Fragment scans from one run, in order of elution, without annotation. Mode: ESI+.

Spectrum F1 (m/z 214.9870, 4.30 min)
191.970 100
173.963 50
132.958 47
214.988 29
142.954 28
192.971 19
185.064 18
131.929 17
172.955 17
150.964 16
184.041 16
209.981 15
211.995 15
133.924 15
172.942 15
186.051 14
103.049 13
97.992 12

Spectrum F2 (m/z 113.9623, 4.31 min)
113.962 100
90.947 24
90.019 7
101.938 6

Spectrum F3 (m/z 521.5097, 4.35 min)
498.495 100
507.499 30
489.488 16
395.481 15
451.474 15
247.009 13
474.529 12
320.877 12
117.067 11
510.530 11
450.824 10
475.669 10
516.497 10
193.012 9
372.033 9
426.779 9
499.692 9
197.125 9

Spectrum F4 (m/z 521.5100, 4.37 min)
498.499 100
507.503 35
498.998 21
395.484 18
489.493 18
164.908 16
442.483 14
498.766 13
155.084 13
500.988 12
125.033 12
400.960 12
510.006 12
458.338 12
240.862 11
410.942 11
435.954 10
486.415 10

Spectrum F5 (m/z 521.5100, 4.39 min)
498.492 100
507.499 43
395.482 16
512.610 16
493.173 16
457.991 15
302.011 15
212.864 14
183.945 14
397.473 14
345.862 14
475.931 14
390.005 13
446.494 13
499.759 13
477.091 12
242.950 12
370.950 12

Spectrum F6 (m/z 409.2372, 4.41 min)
409.235 100
86.098 21
245.132 21
216.130 19
110.073 14
120.078 11
316.945 11
233.164 11
287.154 11
223.154 10
338.138 10
365.870 9
125.046 9
250.093 9
272.895 9
225.009 9
391.004 9
136.085 8

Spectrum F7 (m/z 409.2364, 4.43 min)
409.237 100
217.133 14
390.998 12
110.069 11
342.013 10
175.859 10
386.962 9
301.963 9
393.238 9
375.717 9
223.156 8
86.095 8
120.084 8
239.967 8
377.685 8
388.902 8
343.198 8
380.812 8

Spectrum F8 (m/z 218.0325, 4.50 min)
98.975 100
158.993 97
174.991 41
156.980 38
134.963 35
174.964 34
213.986 32
113.985 27
123.076 27
191.994 26
159.035 25
176.974 24
197.003 23
213.969 23
176.023 22
184.986 22
162.948 21
157.014 20

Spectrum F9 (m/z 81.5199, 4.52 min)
79.016 100

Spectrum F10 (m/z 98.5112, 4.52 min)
98.514 100
80.046 71
81.630 43

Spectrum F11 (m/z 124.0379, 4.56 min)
124.038 100
113.962 14
80.049 3
79.039 2

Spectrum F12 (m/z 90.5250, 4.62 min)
87.004 100
77.998 22
88.022 7
79.019 5

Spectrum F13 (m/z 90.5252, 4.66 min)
87.003 100
77.997 66
79.016 17
88.022 12

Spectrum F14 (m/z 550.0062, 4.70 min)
526.993 100
531.494 47
115.960 44
526.504 29
527.504 23
519.507 22
528.785 18
540.148 18
525.998 17
84.042 16
283.964 15
352.721 15
458.520 15
530.989 15
362.930 14
395.474 14
231.916 14
275.000 12

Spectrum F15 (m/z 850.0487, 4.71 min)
808.003 100
809.015 28
273.968 12
306.936 12
543.942 11
655.955 10
695.231 10
738.984 10
619.984 10
718.848 10
318.946 9
347.994 9
697.714 9
383.898 9
491.479 9
612.034 9
675.958 9
827.927 9

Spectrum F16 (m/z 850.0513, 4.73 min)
807.994 100
809.003 58
850.049 26
675.968 24
247.937 19
542.417 19
645.542 18
605.092 17
452.269 17
648.127 17
808.061 17
492.942 16
483.876 15
684.348 15
692.483 15
368.947 14
385.361 14
706.664 14

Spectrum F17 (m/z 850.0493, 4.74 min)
807.999 100
850.060 29
809.032 28
583.968 17
513.795 15
733.285 14
256.968 13
542.985 13
675.976 13
175.988 12
216.951 12
569.528 12
820.873 12
695.973 11
411.950 11
488.917 11
584.080 11
208.850 10

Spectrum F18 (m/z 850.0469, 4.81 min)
808.003 100
850.060 23
808.985 18
655.978 13
675.995 9
247.929 7
451.951 7
491.127 7
648.875 7
179.979 6
453.066 6
586.335 6
589.659 6
593.969 6
756.938 6
599.707 6
615.030 6
319.927 5

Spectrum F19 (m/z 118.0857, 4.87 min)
118.085 100
80.007 10

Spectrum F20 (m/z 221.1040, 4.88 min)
211.129 100
221.108 82
194.086 31
212.092 30
174.786 19
202.118 18
90.975 16
158.012 15
203.126 15
193.116 13
179.116 12
170.992 12
210.007 12
157.056 11
184.118 11
178.974 10
119.050 10
163.037 9

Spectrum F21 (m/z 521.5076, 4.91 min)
498.490 100
507.494 44
498.993 23
175.985 17
457.934 15
228.909 14
455.093 13
341.929 12
318.939 12
332.972 11
369.782 11
372.248 11
317.947 11
498.657 11
250.859 11
255.058 11
510.429 11
155.107 10

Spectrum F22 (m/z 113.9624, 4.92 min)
113.964 100
90.945 16
99.957 14
86.997 13

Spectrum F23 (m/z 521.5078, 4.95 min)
498.496 100
507.503 49
498.989 33
510.007 20
499.500 19
229.920 17
498.257 17
495.400 17
490.888 15
479.787 14
423.206 14
518.759 14
442.493 12
507.996 12
174.907 12
412.011 12
324.953 11
321.946 11

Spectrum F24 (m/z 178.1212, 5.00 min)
178.119 100
159.016 14
169.017 11
98.973 11
146.996 11
118.066 10
147.081 9
119.047 9
131.000 7
91.054 7
112.989 7

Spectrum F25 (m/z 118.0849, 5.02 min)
118.084 100
98.974 13
103.956 11

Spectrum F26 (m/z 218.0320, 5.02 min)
149.129 100
103.037 96
195.006 93
150.971 89
175.990 89
134.964 82
140.991 68
116.985 61
175.119 50

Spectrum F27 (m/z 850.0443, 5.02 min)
807.998 100
850.038 32
809.012 18
514.181 13
551.522 12
680.645 11
726.416 11
675.995 11
543.958 11
563.970 11
686.765 11
807.341 11
348.404 10
506.265 10
527.074 10
248.922 10
564.917 10
492.887 9

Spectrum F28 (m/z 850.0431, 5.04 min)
808.001 100
808.999 38
397.056 18
245.936 17
239.024 16
396.822 16
763.790 15
713.940 15
296.846 13
603.993 13
661.874 13
763.244 13
320.011 13
212.923 12
230.891 12
345.405 12
235.984 11
472.895 11

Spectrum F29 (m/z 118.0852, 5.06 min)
118.085 100
117.073 12
117.959 6
116.969 5

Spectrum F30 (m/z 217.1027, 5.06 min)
217.102 100
140.001 35
193.013 20
176.952 20
155.972 15
173.986 15
92.052 12
149.997 11
126.963 10
116.986 9
114.943 9
97.989 8
151.942 8
116.001 8
177.000 7
98.974 6
156.990 6
209.032 6

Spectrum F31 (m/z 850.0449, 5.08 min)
808.001 100
675.989 28
850.055 26
809.004 19
808.434 12
563.968 12
450.803 11
250.916 10
814.468 10
820.754 10
333.160 9
656.342 9
810.030 9
611.909 8
245.935 8
247.933 8
415.346 8
675.918 8

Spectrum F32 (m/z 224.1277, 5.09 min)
224.124 100
200.099 13
194.081 12
145.110 10
195.087 8
107.999 8
139.985 8
180.971 7
110.086 7
142.975 7
182.977 6
184.038 6
213.969 6
141.959 6
150.085 6
167.059 6
196.088 6
151.088 5

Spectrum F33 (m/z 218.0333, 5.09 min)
160.054 100
140.038 77
140.001 75
197.023 73
176.980 70
160.035 66
206.127 61
204.052 57
98.974 52
201.124 48
177.018 45
157.087 41
158.996 34
194.977 27

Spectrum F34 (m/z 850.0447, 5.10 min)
807.992 100
850.047 51
693.979 12
397.968 11
594.867 11
462.195 10
676.006 10
652.180 10
382.867 10
543.962 10
578.830 10
666.995 9
367.007 8
420.940 8
250.868 8
616.742 8
244.950 8
808.972 8

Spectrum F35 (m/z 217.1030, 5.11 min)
217.105 100
155.974 19
174.006 18
173.989 12
193.016 12
151.940 12
178.025 12
141.007 11
174.952 11
133.930 10
153.964 10
172.131 9
193.978 9
136.930 8
151.979 8
181.117 8
191.993 8
210.960 8

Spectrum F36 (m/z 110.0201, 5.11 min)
87.003 100
98.011 59
105.014 37
99.010 35
96.008 26
99.950 19
100.028 19
77.998 18

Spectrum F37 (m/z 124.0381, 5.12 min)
124.038 100
113.963 6
96.043 5
78.031 3
80.049 3

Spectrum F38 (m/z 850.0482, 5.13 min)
808.000 100
809.004 38
470.749 14
602.998 14
657.911 12
675.976 11
288.042 10
721.847 10
609.233 9
634.821 9
213.028 9
538.730 9
691.736 9
340.970 9
431.959 8
451.921 8
552.986 8
330.926 8

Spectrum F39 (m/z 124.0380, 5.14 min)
124.039 100
113.962 12
89.941 3
89.985 2
80.046 2
96.044 2
99.945 2

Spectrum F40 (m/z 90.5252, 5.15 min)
87.004 100
77.999 51
88.004 16
79.016 9
82.996 9

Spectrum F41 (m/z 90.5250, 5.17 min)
87.004 100
79.017 14
86.981 9
82.999 9
77.998 8
88.021 7
77.980 7
87.052 5

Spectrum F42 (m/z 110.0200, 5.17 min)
87.004 100
99.013 45
78.000 36
88.003 25
96.008 19
99.947 14

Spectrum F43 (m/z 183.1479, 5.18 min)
156.135 100
183.150 73
141.955 28
160.985 26
97.967 16
125.032 13
151.043 10
111.984 10
157.140 9
165.055 9
85.062 8
168.966 8
159.075 8
162.026 8
95.079 7
140.954 7
155.974 7
163.026 7

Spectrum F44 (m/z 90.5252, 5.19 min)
87.004 100
77.996 21
82.996 7
88.020 5
86.964 4

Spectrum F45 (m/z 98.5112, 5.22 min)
78.000 100
77.001 68
87.002 66
96.998 66
88.001 48

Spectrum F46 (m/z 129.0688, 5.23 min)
129.067 100
106.009 13
99.023 11
78.995 8
100.993 7
126.942 7
118.962 5

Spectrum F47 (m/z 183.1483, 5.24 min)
183.146 100
156.135 70
141.956 46
159.967 38
97.966 20
156.986 17
142.966 14
113.954 12
100.115 12
110.976 11
161.028 11
163.969 11
177.001 11
139.994 11
120.913 10
99.975 9
157.140 9
118.944 9

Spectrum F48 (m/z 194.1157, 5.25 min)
194.119 100
135.045 27
171.984 21
119.019 12
176.032 12
173.981 12
136.048 11
109.067 10
133.056 10
192.009 10
152.947 9
157.030 9
189.004 8
99.987 8
111.943 8
152.974 6

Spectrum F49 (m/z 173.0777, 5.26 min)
173.076 100
131.930 34
142.950 25
134.966 18
145.075 16
170.054 16
90.946 14
132.925 13
147.036 13
160.059 13
116.928 12
129.061 12
150.010 12
132.004 11
149.003 11
84.959 10
132.960 10
149.961 10

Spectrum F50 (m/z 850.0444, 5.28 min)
808.008 100
808.997 38
850.044 35
655.986 16
414.049 14
231.993 13
793.173 12
676.982 11
164.958 10
695.016 10
642.910 10
442.918 9
479.418 9
604.041 9
785.349 9
544.923 9
561.057 9
675.995 9

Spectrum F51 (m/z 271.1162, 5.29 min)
257.929 100
220.027 97
213.017 94
190.049 90
205.989 84
251.150 84
173.981 77
174.960 71
151.002 68
246.965 68
209.982 65
230.992 65
236.106 61
192.883 58
211.110 48
195.138 39

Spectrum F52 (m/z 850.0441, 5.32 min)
807.999 100
850.043 73
808.996 25
496.728 17
727.603 15
689.020 14
440.788 13
782.657 12
783.898 12
657.009 11
470.982 10
471.962 10
594.910 10
309.134 10
258.960 9
584.852 9
368.828 8
374.921 8

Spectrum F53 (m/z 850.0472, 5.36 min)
808.002 100
850.054 47
675.976 16
808.997 12
543.969 11
350.208 11
386.137 10
758.775 10
499.250 9
418.083 9
700.564 9
602.842 9
227.927 8
455.307 8
715.987 8
482.902 7
608.785 7
697.442 7

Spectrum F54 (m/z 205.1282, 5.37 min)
205.128 100
135.121 12
145.082 12
159.001 12
187.114 12
186.124 12
188.022 11
180.980 10
164.061 9
145.106 9
163.112 8
157.981 8
162.970 8
185.045 7
146.019 7
163.972 7
179.951 7
144.051 6

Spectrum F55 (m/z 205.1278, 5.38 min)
205.127 100
187.115 31
183.024 15
145.105 11
159.012 10
181.994 10
162.968 8
163.977 8
178.119 8
170.010 7
140.964 7
190.990 6
192.011 6
165.010 6
175.992 6
158.068 6
125.988 5
175.973 5

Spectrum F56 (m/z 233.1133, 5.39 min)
233.115 100
174.955 11
99.985 10
226.991 10
150.935 9
164.996 9
227.019 9
167.926 8
191.968 8
209.933 8
155.075 8
97.991 7
145.015 7
175.018 7
128.001 7
146.995 7
229.050 7
148.994 6

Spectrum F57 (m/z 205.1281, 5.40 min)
205.129 100
187.117 16
183.025 12
129.073 11
121.961 8
162.969 7
119.957 6
178.970 6
193.021 6
121.049 6
140.022 5
158.006 5
184.078 5
163.018 5
165.006 5
145.007 5
147.077 4
188.119 4

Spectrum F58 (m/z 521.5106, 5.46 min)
498.496 100
507.492 45
507.999 24
498.998 18
451.490 15
499.957 14
510.011 14
499.506 12
218.866 12
219.901 11
431.941 11
462.519 10
386.983 10
455.008 10
309.976 10
403.717 9
343.187 9
341.052 9

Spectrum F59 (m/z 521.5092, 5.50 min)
498.492 100
507.499 34
519.006 19
501.158 12
489.487 10
509.975 9
474.033 9
211.065 9
223.095 9
271.064 9
144.016 8
203.044 8
229.923 8
460.980 8
209.052 8
440.441 8
481.979 8
233.118 8

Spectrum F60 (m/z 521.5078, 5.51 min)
498.492 100
507.503 43
489.481 16
267.295 13
430.092 11
377.463 10
150.968 10
308.939 10
118.993 9
448.235 9
497.223 9
286.891 9
440.037 8
458.992 8
474.953 8
479.482 8
456.460 8
499.500 8

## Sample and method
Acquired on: maXis
Run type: blank
Title: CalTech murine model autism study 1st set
